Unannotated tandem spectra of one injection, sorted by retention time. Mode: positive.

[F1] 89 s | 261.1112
261.111 100%
259.094 6%
245.067 5%
216.117 6%
185.053 4%
158.060 15%
156.106 8%
156.049 6%
152.072 5%
147.090 4%
147.058 4%
145.065 8%
145.032 4%
123.999 6%
123.041 16%
122.034 8%
105.029 6%
99.000 5%

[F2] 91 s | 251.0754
251.075 69%
234.048 4%
233.063 3%
221.057 8%
220.054 68%
211.049 7%
210.045 100%
192.032 18%
183.031 16%
180.027 6%
179.022 51%
178.017 3%
165.017 5%
152.010 4%
135.031 4%

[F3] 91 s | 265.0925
265.093 17%
263.078 6%
249.090 3%
247.164 3%
247.124 4%
237.094 4%
221.069 4%
220.068 12%
219.122 4%
179.037 4%
174.075 6%
163.054 3%
161.066 5%
150.070 4%
148.081 6%
137.070 4%
132.008 4%
130.017 3%
124.047 13%
123.042 100%
122.034 18%
109.061 4%
92.012 3%
80.998 7%

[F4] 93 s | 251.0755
251.075 66%
234.048 4%
221.058 7%
220.054 67%
219.046 3%
211.049 12%
210.045 100%
203.023 3%
192.032 21%
183.031 19%
180.029 5%
179.023 48%
178.014 4%
165.017 4%
135.032 3%

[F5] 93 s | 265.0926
265.089 15%
263.153 3%
241.039 3%
237.093 8%
229.108 3%
220.065 13%
219.123 4%
209.091 4%
205.097 5%
204.021 3%
200.078 4%
189.076 6%
179.034 5%
174.073 5%
165.057 3%
164.069 4%
163.075 4%
162.006 4%
150.041 5%
148.080 3%
145.048 3%
136.076 3%
136.039 4%
131.049 4%
128.021 4%
124.045 10%
123.042 100%
122.034 26%
117.032 3%
115.011 4%
106.026 5%
105.028 5%
95.017 4%
94.021 4%
83.010 4%
80.998 14%

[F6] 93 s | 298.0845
283.158 7%
283.083 7%
282.091 16%
281.089 99%
254.096 11%
253.091 81%
251.074 19%
249.113 8%
248.112 7%
221.115 25%
219.100 9%
195.086 6%
193.097 7%
191.082 8%
177.080 7%
174.069 6%
167.062 19%
163.074 12%
156.049 9%
149.008 6%
147.047 10%
146.041 6%
144.012 22%
139.063 14%
139.040 10%
138.031 7%
137.046 17%
133.052 7%
124.050 53%
123.042 99%
122.034 30%
110.031 100%
107.045 11%
106.958 13%
93.025 7%
89.017 16%

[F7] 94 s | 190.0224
171.025 4%
163.027 7%
162.024 100%
144.012 22%
142.032 4%
134.024 3%
131.048 4%
116.012 20%
91.009 7%
88.995 6%

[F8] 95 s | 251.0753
251.076 76%
234.049 5%
221.056 5%
220.054 55%
219.051 4%
211.047 9%
210.045 100%
192.032 17%
183.031 14%
180.026 7%
179.022 39%
178.014 5%
165.018 4%
152.007 4%
135.031 3%

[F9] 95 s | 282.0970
280.171 4%
253.091 17%
249.113 6%
237.111 4%
223.079 5%
221.116 10%
204.089 4%
147.059 5%
144.013 6%
139.062 9%
137.048 13%
125.051 4%
124.049 58%
123.042 100%
122.034 8%
110.031 35%

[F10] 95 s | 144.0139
144.014 34%
126.000 30%
114.988 6%
113.991 3%
112.990 100%
111.982 26%

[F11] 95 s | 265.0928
265.095 12%
246.918 3%
237.098 6%
229.073 4%
220.066 14%
217.112 3%
204.119 4%
204.073 3%
192.106 3%
191.105 8%
190.061 4%
187.096 4%
179.037 4%
177.086 4%
174.064 4%
171.060 4%
161.103 3%
147.056 3%
146.056 3%
144.012 3%
137.058 6%
131.048 3%
125.058 3%
124.044 11%
123.042 100%
122.034 28%
119.044 5%
110.033 4%
105.030 3%
82.006 3%
80.998 6%

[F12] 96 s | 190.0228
163.027 11%
162.024 100%
144.010 13%
116.011 21%
115.015 3%
91.009 3%
88.995 10%

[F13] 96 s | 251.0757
251.076 65%
234.047 7%
221.058 7%
220.054 72%
219.045 3%
211.047 10%
210.045 100%
192.032 17%
183.029 12%
180.026 5%
179.023 52%
165.017 7%
152.006 3%
135.031 5%
98.984 4%

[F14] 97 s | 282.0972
253.092 22%
237.114 5%
223.082 4%
221.116 11%
204.086 9%
163.066 3%
148.060 3%
147.059 5%
144.013 9%
139.064 3%
137.046 9%
124.049 48%
123.042 100%
122.034 8%
110.031 40%

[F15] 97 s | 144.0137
144.014 31%
128.012 6%
126.000 41%
114.988 3%
113.993 12%
113.924 3%
112.990 100%
111.983 39%
96.966 3%
91.012 5%

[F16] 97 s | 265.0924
265.093 22%
263.126 8%
249.136 3%
245.102 3%
237.102 7%
220.064 13%
205.048 3%
203.099 3%
202.087 4%
202.063 3%
199.001 3%
191.101 5%
179.036 6%
177.060 5%
174.071 15%
172.092 4%
165.047 5%
159.047 9%
151.021 4%
149.085 5%
149.063 4%
148.051 6%
137.063 5%
137.045 5%
136.044 4%
131.045 6%
126.000 4%
124.043 14%
123.041 100%
122.033 34%
120.042 7%
116.016 4%
108.019 6%
107.007 4%
101.002 4%
81.000 13%

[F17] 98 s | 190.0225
190.022 3%
163.028 12%
162.023 100%
144.009 10%
134.024 5%
129.032 4%
121.929 3%
117.013 3%
116.011 32%
88.995 7%

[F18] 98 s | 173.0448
173.043 11%
160.049 6%
156.055 6%
155.028 100%
149.909 6%
148.971 7%
145.041 13%
138.984 24%
132.920 5%
131.049 6%
128.013 34%
120.970 15%
111.040 6%
108.918 10%
105.009 14%
104.008 38%
95.006 14%
90.905 7%
90.859 11%
76.991 9%

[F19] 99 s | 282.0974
280.174 4%
266.121 4%
253.092 20%
249.112 6%
221.116 12%
204.087 7%
173.068 3%
165.050 4%
163.063 3%
148.058 7%
147.059 5%
144.013 9%
139.063 7%
137.048 12%
125.053 3%
124.049 59%
123.041 100%
122.034 6%
111.035 4%
110.031 41%

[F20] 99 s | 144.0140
144.014 38%
126.001 24%
113.993 10%
112.990 100%
111.982 39%
91.009 4%
80.004 6%
70.949 4%
60.936 3%

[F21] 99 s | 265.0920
265.093 26%
237.097 3%
220.067 11%
191.103 5%
177.084 4%
174.071 9%
173.065 5%
164.075 3%
163.072 5%
162.069 5%
162.008 4%
138.978 3%
133.041 4%
125.998 3%
124.045 4%
123.042 100%
122.033 24%
121.027 5%
110.031 3%
109.022 3%
107.020 3%
91.010 4%
82.006 6%
80.998 3%
80.003 4%

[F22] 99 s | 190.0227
163.027 11%
162.024 100%
144.010 16%
134.025 6%
116.011 25%
91.012 4%
88.995 5%

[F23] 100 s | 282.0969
253.090 16%
249.109 3%
223.077 4%
221.116 10%
204.087 12%
147.058 10%
144.013 5%
139.067 5%
137.047 12%
124.049 73%
123.042 100%
122.035 4%
111.036 6%
110.031 36%
105.028 4%

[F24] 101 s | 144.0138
144.014 35%
129.015 4%
128.011 7%
127.002 4%
126.000 42%
118.027 3%
117.018 5%
113.991 11%
112.990 100%
111.982 40%
103.014 4%
98.983 4%
97.964 3%
84.965 4%
80.002 5%

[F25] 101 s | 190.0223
163.028 6%
162.024 100%
144.010 15%
116.011 12%
88.995 4%

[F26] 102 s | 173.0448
173.041 17%
156.030 20%
155.028 100%
154.055 5%
148.971 6%
146.046 7%
146.020 7%
145.040 6%
138.985 24%
132.921 7%
130.026 13%
129.031 6%
128.013 38%
120.967 12%
107.007 5%
104.008 49%
96.969 6%
90.905 18%

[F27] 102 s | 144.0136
144.013 19%
127.005 8%
126.000 19%
114.987 5%
112.990 100%
111.982 29%

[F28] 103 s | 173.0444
173.041 17%
156.024 8%
155.091 4%
155.028 100%
147.050 4%
146.026 6%
145.043 11%
138.983 30%
131.048 4%
128.013 37%
120.968 4%
120.014 4%
105.006 9%
104.009 21%
98.963 4%
96.960 4%
93.028 5%
91.013 9%

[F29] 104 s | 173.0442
173.040 31%
156.033 14%
155.028 100%
153.050 6%
146.029 7%
145.040 16%
138.982 19%
132.923 6%
131.039 9%
130.027 9%
129.016 13%
128.013 37%
122.984 5%
121.982 12%
120.972 10%
115.017 6%
105.004 15%
104.009 31%
96.964 7%
90.905 5%
89.894 6%

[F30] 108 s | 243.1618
207.076 6%
198.064 6%
184.143 5%
172.958 6%
165.060 5%
148.944 10%
141.078 5%
136.920 15%
129.034 5%
125.924 5%
123.080 25%
123.041 5%
121.061 11%
119.047 7%
109.026 15%
105.028 5%
103.052 6%
102.050 100%
96.043 7%
95.044 5%
84.036 14%
83.998 6%
81.025 10%

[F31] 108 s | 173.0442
173.041 25%
159.075 5%
156.032 8%
155.028 100%
154.060 6%
149.980 7%
148.966 9%
146.026 5%
144.043 6%
138.983 24%
130.027 7%
129.019 6%
128.012 37%
120.969 5%
117.020 7%
105.008 9%
104.008 47%
90.860 7%
79.009 5%
76.989 6%

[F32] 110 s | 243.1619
224.099 6%
196.100 8%
185.055 6%
169.090 6%
159.936 8%
154.934 6%
142.033 5%
136.918 20%
135.082 6%
128.069 5%
123.078 62%
121.060 6%
119.047 10%
111.003 7%
109.024 8%
107.046 6%
102.049 100%
99.003 5%
97.024 6%
96.036 5%
95.041 11%
95.008 11%
84.036 12%
81.023 20%
79.009 10%

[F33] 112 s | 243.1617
227.060 4%
224.104 7%
196.107 3%
195.941 7%
184.140 7%
177.928 5%
176.048 4%
170.056 4%
161.060 3%
159.937 4%
156.962 4%
155.943 5%
151.078 4%
147.084 4%
145.066 6%
140.927 4%
138.064 4%
136.917 6%
128.070 14%
123.079 39%
123.044 6%
121.067 5%
118.905 4%
110.028 5%
103.054 9%
102.049 100%
97.021 5%
95.041 7%
84.982 6%
84.037 4%
81.024 13%
79.008 9%

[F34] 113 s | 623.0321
623.032 100%
559.018 4%
558.014 28%
541.003 11%
540.003 88%
477.983 34%
475.987 20%
457.975 5%
455.981 16%
415.963 11%
413.968 10%
393.961 18%
351.948 8%
331.940 9%
289.927 5%

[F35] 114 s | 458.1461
458.147 31%
411.238 5%
411.171 6%
337.113 5%
316.072 13%
315.077 31%
314.074 25%
283.101 6%
282.094 13%
281.089 100%
263.108 7%
263.076 10%
254.098 14%
253.092 63%
251.077 7%
229.127 7%
221.117 14%
207.089 7%
207.009 7%
167.062 12%
144.011 9%
139.065 11%
137.049 13%
124.049 11%
123.043 12%
122.034 35%
110.030 10%

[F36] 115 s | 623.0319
623.032 100%
558.014 29%
541.005 10%
540.003 85%
477.983 35%
475.987 20%
457.976 5%
455.980 17%
415.964 12%
413.967 12%
395.957 4%
393.961 16%
373.953 4%
353.943 4%
351.948 8%
331.940 9%
289.925 6%
287.929 4%

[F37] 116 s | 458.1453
458.149 25%
430.151 6%
317.071 6%
315.080 70%
314.072 33%
283.089 10%
282.090 12%
281.088 100%
263.078 5%
254.098 9%
253.091 68%
249.114 5%
229.105 6%
221.114 7%
173.053 6%
167.064 21%
156.026 9%
154.010 5%
149.053 5%
140.066 7%
139.063 5%
137.049 7%
136.037 7%
124.048 8%
123.042 9%
122.035 36%
119.048 6%
110.031 16%

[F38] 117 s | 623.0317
623.032 100%
559.017 4%
558.013 29%
541.005 10%
540.003 91%
478.982 4%
477.984 38%
475.988 20%
457.976 6%
455.981 16%
415.964 11%
413.967 15%
395.957 4%
393.962 16%
373.951 4%
353.942 4%
351.947 6%
333.935 4%
331.940 9%
290.911 4%
289.926 6%
269.918 4%
125.954 4%

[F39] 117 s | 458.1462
458.147 29%
316.087 7%
315.078 27%
314.071 35%
283.085 7%
282.094 22%
281.089 100%
255.090 7%
254.094 6%
253.092 40%
252.079 3%
251.078 11%
249.111 3%
225.059 4%
219.096 6%
197.058 3%
167.064 6%
149.048 4%
144.012 5%
139.063 6%
137.049 4%
124.048 14%
123.040 16%
122.033 35%
110.033 11%

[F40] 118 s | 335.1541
335.154 100%
333.176 6%
317.105 14%
290.149 5%
273.103 4%
249.021 5%
230.131 5%
221.007 4%
205.127 4%
199.084 6%
197.059 5%
190.058 5%
184.097 4%
183.089 4%
176.078 5%
175.090 6%
170.048 4%
169.103 6%
167.064 5%
160.053 4%
159.047 4%
155.057 4%
148.049 4%
139.039 4%
131.047 4%
129.030 5%
124.045 5%
122.035 7%
119.047 4%
111.954 4%
110.033 6%
107.046 8%
106.026 5%
103.034 4%
93.028 4%

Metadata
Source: Pseudo-nitzschia multistriata
Instrument: impact HD
Run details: material: culture supernatant (exometabolome); extract: methanol; C18 solid phase extraction
Data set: Pseudo-nitzschia multistriata
